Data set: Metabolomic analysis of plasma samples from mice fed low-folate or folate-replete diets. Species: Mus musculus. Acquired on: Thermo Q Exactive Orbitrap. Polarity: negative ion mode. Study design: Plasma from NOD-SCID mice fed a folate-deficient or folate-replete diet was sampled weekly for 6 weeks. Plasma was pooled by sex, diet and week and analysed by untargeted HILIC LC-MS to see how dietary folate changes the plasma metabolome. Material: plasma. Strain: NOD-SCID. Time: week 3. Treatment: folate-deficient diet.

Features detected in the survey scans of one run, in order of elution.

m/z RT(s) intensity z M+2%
372.972 645 1.8e5 - -
264.974 645 1.4e5 - -
450.949 645 1.1e5 - -
196.929 645 7.6e4 - -
286.956 645 6.8e4 - -
500.932 645 5.6e4 - -
404.944 645 5.5e4 - -
358.976 645 5.0e4 - -
100.041 645 4.8e4 - -
546.936 645 4.5e4 - -
259.971 645 4.2e4 - -
124.008 646 1.9e5 - -
239.034 646 1.3e5 - -
338.888 646 8.3e4 - -
335.063 646 6.8e4 - -
201.052 646 6.6e4 - -
210.008 646 6.4e4 - -
371.976 646 4.7e4 - -
323.063 646 4.2e4 - -
421.040 646 4.2e4 - -
380.870 646 3.9e4 - -
298.878 646 3.9e4 - -
252.925 647 4.0e5 - -
284.948 647 3.4e5 - -
312.892 647 3.2e5 - -
330.902 647 1.2e5 - -
390.869 647 8.0e4 - -
294.881 647 7.8e4 - -
372.119 647 7.8e4 - -
336.994 647 7.2e4 - -
235.914 647 6.5e4 - -
366.975 647 6.4e4 - -
242.992 647 5.5e4 - -
345.009 647 5.4e4 - -
313.891 647 5.2e4 - -
372.859 647 5.1e4 - -
166.018 647 4.7e4 - -
253.924 647 4.4e4 - -
152.928 647 3.9e4 - -
259.013 649 3.5e5 1 -
330.954 649 2.0e5 - -
261.029 649 1.4e5 - -
307.008 649 8.3e4 - -
207.015 649 7.8e4 - -
374.961 649 6.7e4 - -
434.814 649 4.9e4 - -
170.997 650 4.3e5 - -
139.007 650 3.3e5 - -
316.035 650 1.9e5 - -
133.014 650 1.7e5 - -
125.900 650 1.6e5 - -
288.997 650 1.4e5 - -
255.913 650 1.2e5 - -
326.990 650 1.1e5 - -
454.814 650 7.1e4 - -
410.920 650 6.9e4 - -
314.020 650 4.8e4 - -
224.024 650 4.4e4 - -
193.036 651 3.5e5 1 -
474.814 651 2.6e5 1 -
333.060 651 1.6e5 - -
412.870 651 1.6e5 1 -
135.945 651 1.2e5 - -
237.903 651 9.0e4 - -
376.836 651 8.6e4 - -
336.877 651 8.3e4 - -
378.888 651 7.6e4 - -
194.997 651 6.5e4 - -
296.895 651 6.4e4 - -
518.820 651 6.2e4 - -
576.763 651 6.0e4 - -
436.804 651 5.4e4 - -
352.891 651 4.0e4 - -
259.023 652 4.0e5 1 -
436.829 652 2.3e5 - -
103.004 652 1.3e5 - -
335.880 652 1.2e5 - -
265.148 652 6.2e4 - -
316.870 652 5.1e4 - -
598.787 652 4.2e4 - -
115.004 653 2.4e5 - -
196.895 653 1.8e5 - -
163.025 653 1.7e5 - -
610.803 653 1.1e5 - -
196.951 653 1.1e5 - -
360.877 653 1.1e5 - -
357.000 653 9.2e4 - -
510.861 653 7.6e4 - -
654.766 653 7.0e4 - -
398.887 653 6.2e4 - -
432.857 653 6.2e4 - -
178.885 653 6.2e4 - -
630.821 653 6.1e4 - -
554.781 653 5.3e4 - -
538.820 653 4.3e4 - -
302.052 653 4.0e4 - -
123.902 654 4.3e5 - -
534.805 654 2.3e5 - -
434.865 654 2.2e5 - -
390.901 654 1.2e5 - -
98.974 654 9.9e4 - -
632.785 654 8.7e4 - -
178.941 654 7.4e4 - -
652.759 654 7.1e4 - -
504.012 654 5.4e4 - -
428.858 654 5.2e4 - -
294.928 654 4.7e4 - -
136.992 654 4.6e4 - -
572.792 654 4.2e4 - -
560.803 654 4.1e4 - -
80.965 656 2.6e5 - -
125.900 656 1.6e5 - -
133.008 656 7.3e4 - -
137.941 656 4.8e4 - -
296.983 656 4.6e4 - -
552.803 656 4.5e4 - -
179.057 657 4.1e5 1 -
308.058 657 2.6e5 - -
168.991 657 1.4e5 - -
221.061 657 1.2e5 - -
330.880 657 1.0e5 - -
256.910 657 8.7e4 - -
96.967 657 7.6e4 - -
177.005 657 5.5e4 - -
532.844 658 1.3e5 - -
458.854 658 1.0e5 - -
556.789 658 6.1e4 - -
674.742 658 4.9e4 - -
467.092 658 4.9e4 - -
96.973 659 5.7e4 - -
406.035 659 5.1e4 - -
133.023 659 4.3e4 - -
335.043 659 4.2e4 - -
198.918 660 4.2e5 - -
232.903 660 7.8e4 - -
72.993 660 6.5e4 - -
496.795 660 5.9e4 - -
351.039 660 5.1e4 - -
450.839 660 4.9e4 - -
135.019 662 2.9e5 - -
238.977 662 2.6e5 - -
254.937 662 2.3e5 - -
454.839 662 2.2e5 - -
71.014 662 2.0e5 - -
274.026 662 1.4e5 - -
308.993 662 1.3e5 - -
386.970 662 1.3e5 - -
230.992 662 7.6e4 - -
315.958 662 7.4e4 1 -
237.981 662 6.2e4 - -
438.854 662 5.5e4 - -
540.802 662 4.8e4 - -
252.974 663 8.8e4 - -
189.005 663 6.4e4 - -
352.862 663 5.8e4 - -
554.826 663 5.3e4 - -
356.862 664 2.3e5 - -
272.948 664 1.8e5 - -
125.900 664 1.3e5 - -
456.847 664 7.6e4 - -
401.070 664 7.1e4 - -
213.186 664 3.8e4 - -
336.888 665 2.5e5 - -
280.910 665 9.2e4 - -
235.992 665 8.9e4 - -
476.822 665 8.1e4 - -
289.034 665 7.6e4 - -
132.975 665 6.7e4 - -
394.932 665 6.1e4 - -
133.056 665 4.6e4 - -
340.877 665 4.5e4 - -
236.988 666 3.0e5 - -
316.955 666 2.3e5 - -
314.113 666 4.0e4 - -
424.050 667 1.1e5 - -
308.099 667 6.2e4 - -
434.852 667 5.6e4 - -
197.013 669 8.5e4 - -
136.962 669 5.8e4 - -
256.918 669 5.7e4 - -
105.019 670 2.8e5 - -
358.888 670 1.3e5 - -
396.855 670 1.0e5 - -
313.970 670 8.8e4 - -
460.836 670 3.9e4 - -
335.158 671 1.5e5 - -
125.900 671 1.5e5 - -
392.858 671 1.3e5 1 -
316.877 671 9.2e4 - -
332.891 671 7.0e4 - -
78.957 671 5.2e4 - -
216.917 671 5.1e4 - -
416.829 671 5.0e4 - -
418.855 671 4.3e4 - -
470.835 671 3.9e4 - -
314.966 672 3.0e5 1 -
296.870 672 2.8e5 - -
374.848 672 2.7e5 1 11
405.129 672 1.3e5 - -
175.947 672 1.1e5 - -
315.880 672 9.8e4 - -
254.921 672 8.8e4 - -
220.900 672 8.3e4 - -
434.815 672 7.7e4 - -
356.899 672 6.6e4 - -
238.911 672 6.0e4 - -
238.899 672 5.4e4 - -
428.017 672 4.8e4 - -
259.914 672 4.1e4 - -
307.152 673 4.4e5 1 -
258.992 673 3.8e5 1 -
421.067 673 3.4e5 1 -
390.869 673 2.3e5 1 -
276.896 673 1.8e5 - -
235.914 673 1.3e5 - -
230.997 673 1.1e5 - -
392.944 673 9.5e4 - -
293.136 673 9.2e4 - -
176.944 673 6.5e4 - -
318.878 673 5.1e4 - -
176.952 673 4.3e4 - -
468.847 673 3.9e4 - -
330.903 675 3.7e5 1 -
294.881 675 2.2e5 - -
372.859 675 1.6e5 1 -
313.891 675 1.4e5 - -
156.937 675 6.8e4 - -
486.857 675 5.3e4 - -
439.097 676 1.3e5 - -
187.109 676 1.0e5 - -
161.010 676 4.5e4 - -
295.881 676 4.1e4 - -
261.008 677 2.1e5 1 -
158.944 677 1.0e5 - -
236.911 677 8.0e4 - -
380.870 677 5.8e4 - -
217.036 677 4.9e4 - -
260.911 678 1.2e5 - -
203.104 678 1.1e5 - -
406.916 678 8.2e4 - -
200.944 678 7.7e4 - -
847.597 678 6.8e4 - -
468.933 678 4.0e4 - -
337.892 678 4.0e4 - -
328.938 679 2.7e5 - -
75.009 679 1.7e5 - -
390.955 679 1.2e5 - -
232.131 679 6.0e4 - -
286.014 679 5.7e4 - -
261.026 679 5.7e4 - -
382.076 679 4.7e4 - -
289.116 680 7.8e4 - -
136.950 680 6.9e4 - -
294.906 680 6.4e4 - -
422.027 680 6.0e4 - -
458.848 680 3.9e4 - -
152.987 682 3.7e5 - -
423.023 682 2.0e5 - -
346.949 682 9.1e4 - -
298.878 682 6.3e4 - -
466.944 683 2.3e5 1 -
387.970 683 1.4e5 - -
228.997 683 1.2e5 - -
544.922 683 5.9e4 1 -
317.100 683 5.2e4 - -
348.956 683 4.8e4 - -
310.989 684 2.4e5 1 -
182.997 684 1.7e5 - -
125.900 684 1.3e5 - -
118.952 684 1.3e5 - -
348.913 684 7.8e4 - -
465.948 684 7.0e4 - -
309.993 684 6.5e4 - -
157.012 684 5.3e4 - -
239.004 685 1.3e5 - -
176.021 685 1.3e5 - -
338.888 685 1.3e5 - -
196.929 685 1.3e5 - -
403.148 685 9.9e4 - -
189.052 685 9.8e4 - -
316.982 685 7.7e4 - -
416.866 685 4.7e4 - -
91.022 686 4.5e5 - -
201.136 686 1.2e5 - -
253.924 686 1.1e5 1 -
289.105 686 6.1e4 - -
260.893 686 5.8e4 - -
278.921 686 4.4e4 - -
408.880 688 1.1e5 - -
225.008 688 9.0e4 - -
262.963 688 8.5e4 - -
104.036 688 7.5e4 - -
241.980 688 5.9e4 - -
219.136 688 5.0e4 - -
444.083 688 4.8e4 - -
124.008 689 1.2e5 - -
195.993 689 7.0e4 - -
272.884 689 5.6e4 - -
338.074 689 4.5e4 - -
357.000 689 4.3e4 - -
176.057 689 4.3e4 - -
338.871 689 3.9e4 - -
152.003 690 5.5e4 - -
567.026 691 7.0e4 - -
213.008 691 5.9e4 - -
545.042 692 1.5e5 1 -
175.036 692 9.3e4 - -
337.001 692 7.7e4 - -
887.567 692 6.9e4 1 -
272.089 692 4.9e4 - -
406.039 692 4.7e4 - -
589.006 692 4.5e4 - -
665.001 692 3.9e4 - -
432.093 694 2.2e5 - -
523.058 694 1.7e5 1 -
132.031 694 1.0e5 - -
304.062 694 9.4e4 - -
306.077 694 9.0e4 - -
565.016 694 4.1e4 - -
414.979 694 3.9e4 - -
447.064 695 3.8e5 1 8
303.084 695 3.6e5 1 -
554.139 695 9.1e4 - -
366.938 695 5.7e4 - -
450.067 695 5.0e4 - -
140.072 695 4.9e4 - -
215.057 695 4.6e4 - -
91.022 696 4.7e5 - -
246.062 696 1.6e5 1 -
469.046 696 1.3e5 1 -
340.941 696 7.5e4 - -
203.057 696 6.1e4 - -
288.960 696 4.6e4 - -
426.891 696 4.5e4 - -
341.074 696 4.0e4 - -
285.073 697 1.6e5 1 -
226.942 697 1.4e5 - -
314.889 697 8.2e4 - -
158.083 697 6.6e4 - -
275.089 698 4.1e5 1 -
228.052 698 3.9e4 - -
90.019 699 1.9e5 - -
125.900 699 1.5e5 - -
367.029 699 8.4e4 - -
324.130 699 4.6e4 - -
302.148 701 4.1e5 1 -
885.557 701 2.8e5 1 -
213.986 701 1.5e5 - -
134.865 701 1.2e5 - -
390.042 701 1.0e5 - -
339.034 701 5.4e4 - -
372.068 701 3.9e4 - -
296.123 702 1.0e5 - -
125.025 702 1.0e5 - -
394.101 703 5.2e4 - -
91.022 704 4.5e5 - -
351.058 704 4.1e5 1 -
87.009 704 3.0e5 - -
209.031 704 8.5e4 - -
271.058 704 8.2e4 - -
208.935 704 8.2e4 - -
372.119 704 6.3e4 - -
360.870 704 5.1e4 - -
132.868 705 2.1e5 - -
118.999 705 1.5e5 - -
289.068 705 1.2e5 - -
486.916 705 5.2e4 - -
123.902 707 4.1e5 - -
103.004 707 4.8e4 - -
251.987 708 3.8e5 - -
260.126 708 1.6e5 - -
96.978 708 1.6e5 - -
268.968 708 7.6e4 - -
136.863 708 6.2e4 - -
407.942 708 5.4e4 - -
307.012 708 4.4e4 - -
408.939 709 2.4e5 1 -
329.965 709 2.0e5 - -
170.992 709 8.2e4 - -
253.983 709 7.7e4 - -
236.922 709 5.1e4 - -
210.984 709 4.4e4 - -
587.135 709 4.2e4 - -
72.993 709 3.8e4 - -
846.594 710 1.0e5 - -
188.940 710 5.8e4 - -
116.929 710 4.7e4 - -
91.022 711 4.7e5 - -
146.046 711 1.7e5 - -
149.004 711 1.2e5 - -
149.005 711 7.8e4 - -
190.036 711 6.1e4 - -
214.940 711 5.1e4 - -
79.957 714 6.8e4 - -
154.063 715 1.2e5 - -
194.940 715 7.9e4 - -
256.896 715 6.1e4 - -
246.992 715 4.5e4 - -
438.848 715 4.2e4 - -
192.920 715 4.1e4 - -
